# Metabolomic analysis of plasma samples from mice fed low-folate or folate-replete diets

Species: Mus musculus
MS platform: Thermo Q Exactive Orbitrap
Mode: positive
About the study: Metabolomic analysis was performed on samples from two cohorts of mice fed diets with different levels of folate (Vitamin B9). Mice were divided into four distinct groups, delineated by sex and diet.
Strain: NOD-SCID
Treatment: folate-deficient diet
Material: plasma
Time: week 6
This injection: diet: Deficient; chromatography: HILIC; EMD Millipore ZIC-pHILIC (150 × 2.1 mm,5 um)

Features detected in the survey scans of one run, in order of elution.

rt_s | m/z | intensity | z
300 | 152.108 | 2.3e5 | -
300 | 146.081 | 1.9e5 | -
300 | 175.116 | 1.8e5 | -
300 | 79.054 | 1.7e5 | -
300 | 129.144 | 1.6e5 | -
300 | 172.153 | 1.5e5 | -
300 | 522.355 | 1.3e5 | -
300 | 705.581 | 1.3e5 | -
300 | 84.620 | 1.1e5 | -
300 | 410.184 | 1.1e5 | -
300 | 83.049 | 1.1e5 | -
300 | 269.034 | 1.0e5 | -
301 | 158.090 | 7.4e5 | -
301 | 107.049 | 4.7e5 | -
301 | 77.038 | 3.8e5 | -
301 | 93.070 | 3.5e5 | -
301 | 248.170 | 3.1e5 | -
301 | 90.055 | 2.5e5 | -
301 | 84.509 | 2.3e5 | -
301 | 245.149 | 2.1e5 | -
301 | 188.068 | 1.8e5 | -
301 | 836.410 | 1.7e5 | -
301 | 127.098 | 1.6e5 | -
301 | 203.184 | 1.5e5 | -
301 | 290.134 | 1.3e5 | -
301 | 176.125 | 1.2e5 | -
301 | 167.101 | 1.0e5 | -
302 | 210.050 | 6.5e5 | -
302 | 524.371 | 4.9e5 | -
302 | 144.081 | 3.8e5 | -
302 | 199.116 | 3.0e5 | -
302 | 114.073 | 2.7e5 | -
302 | 284.124 | 1.6e5 | -
302 | 136.087 | 1.5e5 | -
302 | 731.605 | 1.3e5 | -
302 | 744.553 | 1.0e5 | -
304 | 120.076 | 8.6e5 | -
304 | 834.426 | 6.3e5 | -
304 | 835.409 | 5.8e5 | 3
304 | 167.084 | 5.0e5 | -
304 | 933.458 | 3.4e5 | 1
304 | 119.073 | 2.7e5 | -
304 | 548.297 | 2.7e5 | -
304 | 178.118 | 2.7e5 | -
304 | 814.625 | 2.6e5 | -
304 | 732.552 | 2.4e5 | -
304 | 135.144 | 1.6e5 | -
304 | 174.107 | 1.6e5 | -
304 | 396.168 | 1.4e5 | -
304 | 169.097 | 1.1e5 | -
304 | 198.096 | 1.0e5 | -
304 | 271.166 | 9.9e4 | -
305 | 166.081 | 1.0e6 | -
305 | 120.077 | 9.8e5 | -
305 | 212.087 | 7.3e5 | -
305 | 140.079 | 6.8e5 | -
305 | 135.096 | 3.9e5 | -
305 | 168.090 | 3.7e5 | -
305 | 166.077 | 3.1e5 | -
305 | 886.116 | 3.0e5 | -
305 | 208.191 | 2.4e5 | -
305 | 269.074 | 2.0e5 | -
305 | 757.555 | 1.6e5 | -
305 | 497.342 | 1.4e5 | -
305 | 84.620 | 1.2e5 | -
305 | 96.064 | 9.4e4 | -
306 | 882.774 | 4.6e5 | 1
306 | 129.100 | 3.1e5 | -
306 | 169.084 | 2.9e5 | -
306 | 416.110 | 2.7e5 | -
306 | 212.176 | 2.5e5 | -
306 | 98.077 | 2.1e5 | -
306 | 217.140 | 2.0e5 | -
306 | 193.095 | 1.8e5 | -
306 | 422.184 | 1.5e5 | -
306 | 800.614 | 1.4e5 | -
306 | 336.193 | 1.3e5 | -
306 | 338.166 | 1.2e5 | -
306 | 157.087 | 1.2e5 | -
306 | 92.045 | 1.1e5 | -
307 | 120.115 | 2.4e5 | -
307 | 150.027 | 2.2e5 | -
307 | 151.061 | 2.0e5 | -
307 | 781.254 | 1.4e5 | -
307 | 353.207 | 1.4e5 | -
307 | 380.173 | 1.3e5 | -
307 | 136.062 | 1.2e5 | -
307 | 87.175 | 1.1e5 | -
307 | 229.199 | 1.0e5 | -
307 | 280.162 | 9.7e4 | -
308 | 834.092 | 9.0e5 | -
308 | 829.085 | 6.7e5 | -
308 | 87.399 | 3.0e5 | -
308 | 886.785 | 2.1e5 | -
308 | 884.110 | 1.9e5 | -
308 | 115.050 | 1.4e5 | -
308 | 239.103 | 1.4e5 | -
308 | 193.159 | 1.2e5 | -
308 | 137.096 | 1.1e5 | -
308 | 151.087 | 1.1e5 | -
308 | 438.179 | 1.0e5 | -
308 | 127.123 | 1.0e5 | -
308 | 900.798 | 9.7e4 | -
310 | 85.076 | 1.2e6 | -
310 | 835.074 | 4.6e5 | -
310 | 832.584 | 3.8e5 | -
310 | 772.583 | 3.0e5 | -
310 | 215.094 | 2.8e5 | -
310 | 286.140 | 2.6e5 | -
310 | 220.077 | 2.1e5 | -
310 | 384.221 | 2.0e5 | -
310 | 150.055 | 1.8e5 | -
310 | 421.200 | 1.5e5 | -
310 | 97.076 | 1.5e5 | -
310 | 829.753 | 1.4e5 | -
310 | 86.951 | 1.4e5 | -
310 | 350.121 | 1.3e5 | -
310 | 192.102 | 1.2e5 | -
310 | 244.118 | 1.2e5 | -
310 | 872.767 | 1.2e5 | -
310 | 152.071 | 1.0e5 | -
310 | 163.098 | 9.8e4 | -
310 | 89.618 | 9.3e4 | -
310 | 278.196 | 9.2e4 | -
311 | 365.207 | 4.9e5 | -
311 | 213.094 | 3.7e5 | -
311 | 257.149 | 3.7e5 | -
311 | 829.419 | 3.4e5 | -
311 | 790.620 | 1.4e5 | -
311 | 92.008 | 1.4e5 | -
311 | 91.971 | 1.3e5 | -
311 | 203.184 | 1.1e5 | -
311 | 198.112 | 1.0e5 | -
311 | 371.315 | 1.0e5 | -
312 | 833.424 | 8.4e5 | -
312 | 236.073 | 1.7e5 | -
312 | 156.065 | 1.5e5 | -
312 | 887.117 | 1.4e5 | -
312 | 152.082 | 1.3e5 | -
312 | 168.150 | 1.3e5 | -
312 | 434.334 | 1.2e5 | -
312 | 213.160 | 1.1e5 | -
312 | 227.139 | 1.1e5 | -
313 | 98.071 | 3.6e5 | -
313 | 834.760 | 2.7e5 | -
313 | 140.082 | 2.6e5 | -
313 | 137.082 | 2.5e5 | -
313 | 205.086 | 2.2e5 | -
313 | 101.071 | 2.0e5 | -
313 | 179.093 | 1.6e5 | -
313 | 165.076 | 1.4e5 | -
313 | 154.098 | 1.4e5 | -
313 | 109.076 | 1.2e5 | -
313 | 251.047 | 1.1e5 | -
313 | 134.071 | 9.9e4 | -
313 | 226.107 | 9.9e4 | -
314 | 212.085 | 5.3e5 | -
314 | 121.966 | 3.4e5 | -
314 | 92.008 | 1.3e5 | -
314 | 212.078 | 1.2e5 | -
314 | 195.123 | 1.2e5 | -
314 | 90.066 | 9.6e4 | -
315 | 144.066 | 4.4e5 | -
315 | 328.139 | 4.1e5 | -
315 | 142.086 | 2.5e5 | -
315 | 212.109 | 2.1e5 | -
315 | 249.185 | 1.3e5 | -
317 | 214.099 | 5.7e5 | -
317 | 212.106 | 4.3e5 | -
317 | 282.279 | 1.1e5 | -
317 | 188.092 | 1.1e5 | -
317 | 211.169 | 9.6e4 | -
317 | 92.045 | 9.4e4 | -
318 | 141.066 | 1.0e6 | -
318 | 194.085 | 5.8e5 | -
318 | 836.076 | 3.8e5 | -
318 | 189.073 | 3.8e5 | -
318 | 132.066 | 3.3e5 | -
318 | 139.098 | 2.6e5 | -
318 | 312.128 | 2.2e5 | -
318 | 842.735 | 1.6e5 | -
318 | 394.189 | 1.1e5 | -
318 | 91.971 | 1.1e5 | -
318 | 154.086 | 1.1e5 | -
318 | 270.315 | 9.8e4 | -
319 | 212.011 | 1.8e5 | -
319 | 138.066 | 1.3e5 | -
319 | 246.134 | 1.1e5 | -
319 | 166.123 | 1.1e5 | -
319 | 149.082 | 1.0e5 | -
319 | 139.087 | 1.0e5 | -
319 | 142.097 | 9.1e4 | -
319 | 240.078 | 9.1e4 | -
320 | 135.107 | 3.0e5 | -
320 | 240.142 | 1.6e5 | -
321 | 237.123 | 2.7e5 | -
321 | 439.185 | 2.7e5 | -
321 | 423.183 | 2.2e5 | -
321 | 126.055 | 1.5e5 | -
321 | 775.391 | 1.4e5 | -
321 | 128.954 | 1.2e5 | -
321 | 173.117 | 1.1e5 | -
321 | 250.988 | 1.1e5 | -
321 | 183.102 | 9.9e4 | -
321 | 207.057 | 9.8e4 | -
321 | 391.960 | 8.9e4 | -
321 | 280.163 | 8.9e4 | -
323 | 228.098 | 5.5e5 | -
323 | 86.096 | 5.3e5 | -
323 | 175.123 | 1.6e5 | -
323 | 744.553 | 1.0e5 | -
323 | 91.971 | 9.1e4 | -
323 | 92.045 | 8.9e4 | -
324 | 573.314 | 5.4e5 | 1
324 | 413.124 | 1.6e5 | -
324 | 276.144 | 1.1e5 | -
324 | 277.116 | 9.8e4 | -
325 | 139.119 | 6.9e5 | -
325 | 430.302 | 2.3e5 | -
325 | 255.134 | 1.5e5 | -
325 | 206.140 | 1.1e5 | -
325 | 170.118 | 1.1e5 | -
325 | 842.402 | 1.0e5 | -
326 | 148.097 | 4.5e5 | -
327 | 429.132 | 3.1e5 | -
327 | 237.911 | 1.9e5 | -
327 | 210.899 | 1.0e5 | -
329 | 455.188 | 4.8e5 | 1
329 | 405.199 | 2.3e5 | -
329 | 140.118 | 1.4e5 | -
330 | 186.185 | 1.7e5 | -
331 | 130.159 | 6.0e5 | 1
331 | 182.027 | 4.3e5 | -
331 | 250.080 | 1.1e5 | -
332 | 324.845 | 2.3e5 | -
332 | 322.847 | 1.8e5 | -
332 | 326.844 | 1.3e5 | -
333 | 262.165 | 6.8e5 | 1
333 | 87.399 | 1.1e5 | -
333 | 303.968 | 9.2e4 | -
334 | 121.072 | 7.9e5 | -
334 | 215.035 | 1.9e5 | -
334 | 237.196 | 1.1e5 | -
337 | 102.066 | 1.2e6 | -
337 | 521.330 | 1.2e5 | -
337 | 251.000 | 1.1e5 | -
338 | 514.312 | 6.4e5 | -
338 | 87.399 | 1.4e5 | -
339 | 144.102 | 5.4e5 | -
339 | 231.074 | 5.3e5 | 1
339 | 132.143 | 2.3e5 | -
339 | 223.033 | 2.0e5 | -
339 | 329.142 | 9.0e4 | -
340 | 235.050 | 3.7e5 | -
340 | 146.060 | 3.1e5 | -
340 | 416.028 | 1.0e5 | -
340 | 434.039 | 8.9e4 | -
341 | 192.066 | 1.2e6 | 1
341 | 294.154 | 6.5e5 | -
341 | 136.076 | 4.4e5 | -
341 | 221.035 | 3.9e5 | -
341 | 316.136 | 2.8e5 | -
341 | 146.118 | 2.3e5 | -
341 | 174.055 | 1.6e5 | -
341 | 87.093 | 1.6e5 | -
341 | 120.044 | 1.3e5 | -
341 | 618.182 | 1.1e5 | -
341 | 362.138 | 9.7e4 | -
343 | 83.060 | 6.0e5 | -
343 | 173.129 | 4.1e5 | -
343 | 84.396 | 1.4e5 | -
343 | 237.048 | 1.4e5 | -
343 | 301.172 | 1.2e5 | -
343 | 261.121 | 1.1e5 | -
343 | 837.613 | 1.0e5 | -
343 | 371.217 | 9.9e4 | -
343 | 258.109 | 9.8e4 | -
344 | 212.091 | 3.9e5 | -
344 | 132.141 | 3.3e5 | -
344 | 370.233 | 3.0e5 | -
344 | 91.107 | 2.4e5 | -
344 | 515.316 | 2.2e5 | -
344 | 76.071 | 1.5e5 | -
344 | 814.686 | 1.0e5 | -
344 | 141.123 | 9.9e4 | -
344 | 132.119 | 9.2e4 | -
344 | 731.605 | 9.0e4 | -
345 | 138.116 | 6.8e5 | -
345 | 132.107 | 5.7e5 | -
345 | 86.099 | 3.6e5 | -
345 | 133.099 | 3.6e5 | -
345 | 132.062 | 3.5e5 | -
345 | 210.096 | 2.8e5 | -
345 | 129.066 | 2.5e5 | -
345 | 133.108 | 1.8e5 | -
345 | 94.065 | 1.7e5 | -
345 | 295.158 | 1.3e5 | -
345 | 87.510 | 1.2e5 | -
345 | 132.085 | 1.1e5 | -
345 | 325.053 | 9.9e4 | -
346 | 116.107 | 4.2e5 | -
346 | 87.399 | 2.5e5 | -
346 | 873.785 | 2.1e5 | -
346 | 135.060 | 2.0e5 | -
346 | 132.111 | 1.5e5 | -
346 | 226.119 | 1.3e5 | -
346 | 874.454 | 1.2e5 | -
346 | 163.087 | 1.2e5 | -
346 | 811.666 | 1.0e5 | -
346 | 800.614 | 9.8e4 | -
346 | 396.168 | 9.0e4 | -
347 | 132.106 | 4.0e5 | -
347 | 85.028 | 2.1e5 | -
347 | 303.071 | 1.6e5 | -
347 | 733.556 | 1.1e5 | -
347 | 873.116 | 1.1e5 | -
347 | 84.620 | 8.9e4 | -
348 | 229.118 | 2.3e5 | -
348 | 676.207 | 2.1e5 | -
348 | 259.104 | 1.2e5 | -
348 | 87.510 | 1.1e5 | -
350 | 871.446 | 6.2e5 | 3
350 | 835.075 | 4.2e5 | -
350 | 835.744 | 4.1e5 | -
350 | 187.058 | 2.9e5 | -
350 | 142.050 | 2.0e5 | -
350 | 221.092 | 1.6e5 | -
350 | 829.753 | 1.3e5 | -
350 | 164.071 | 1.2e5 | -
350 | 773.587 | 1.2e5 | -
350 | 774.597 | 1.1e5 | -
351 | 270.145 | 2.2e5 | -
351 | 836.411 | 1.6e5 | -
351 | 100.112 | 1.5e5 | -
351 | 165.076 | 1.4e5 | -
351 | 380.173 | 9.0e4 | -
352 | 135.096 | 3.3e5 | -
352 | 874.785 | 2.3e5 | -
352 | 267.956 | 1.7e5 | -
352 | 152.141 | 1.4e5 | -
352 | 420.331 | 1.1e5 | -
353 | 204.112 | 3.3e5 | -
353 | 836.077 | 2.8e5 | -
353 | 179.024 | 1.5e5 | -
353 | 252.049 | 1.4e5 | -
353 | 127.039 | 1.0e5 | -
354 | 205.120 | 2.1e5 | -
354 | 76.081 | 9.5e4 | -
355 | 76.078 | 5.9e5 | -
355 | 76.073 | 5.6e5 | -
355 | 76.058 | 4.0e5 | -
355 | 76.093 | 3.3e5 | -
355 | 167.082 | 3.2e5 | -
355 | 228.098 | 2.2e5 | -
355 | 76.080 | 1.6e5 | -
355 | 251.054 | 1.3e5 | -
355 | 251.000 | 1.0e5 | -
357 | 172.170 | 1.2e6 | 1
357 | 115.087 | 4.0e5 | -
357 | 204.131 | 2.7e5 | -
357 | 218.042 | 1.8e5 | -
357 | 162.068 | 1.5e5 | -
357 | 269.124 | 1.3e5 | -
357 | 904.589 | 1.2e5 | -
358 | 85.028 | 5.8e5 | -
358 | 160.133 | 4.4e5 | -
358 | 186.113 | 2.0e5 | -
358 | 154.086 | 1.1e5 | -
358 | 126.091 | 1.0e5 | -
358 | 146.081 | 9.4e4 | -
358 | 371.315 | 9.3e4 | -
359 | 112.051 | 1.0e6 | -
359 | 835.410 | 5.3e5 | -
359 | 76.079 | 2.3e5 | -
359 | 136.064 | 1.8e5 | -
359 | 212.109 | 1.8e5 | -
359 | 175.090 | 1.1e5 | -
360 | 121.028 | 1.3e6 | 1
360 | 196.061 | 4.2e5 | -
360 | 205.121 | 1.9e5 | -
360 | 520.340 | 1.3e5 | -
360 | 212.112 | 1.2e5 | -
361 | 250.074 | 8.9e5 | 1
361 | 834.426 | 4.6e5 | -
361 | 135.097 | 3.4e5 | -
361 | 135.143 | 2.2e5 | -
361 | 212.175 | 2.1e5 | -
361 | 102.091 | 1.7e5 | -
361 | 210.899 | 1.2e5 | -
361 | 87.175 | 9.6e4 | -
362 | 84.044 | 1.2e6 | -
362 | 168.090 | 1.1e6 | -
362 | 829.085 | 6.7e5 | -
362 | 171.076 | 1.9e5 | -
362 | 106.086 | 1.8e5 | -
362 | 277.199 | 1.3e5 | -
362 | 240.142 | 1.2e5 | -
362 | 90.065 | 1.1e5 | -
364 | 828.751 | 1.2e6 | -
364 | 834.093 | 7.0e5 | -
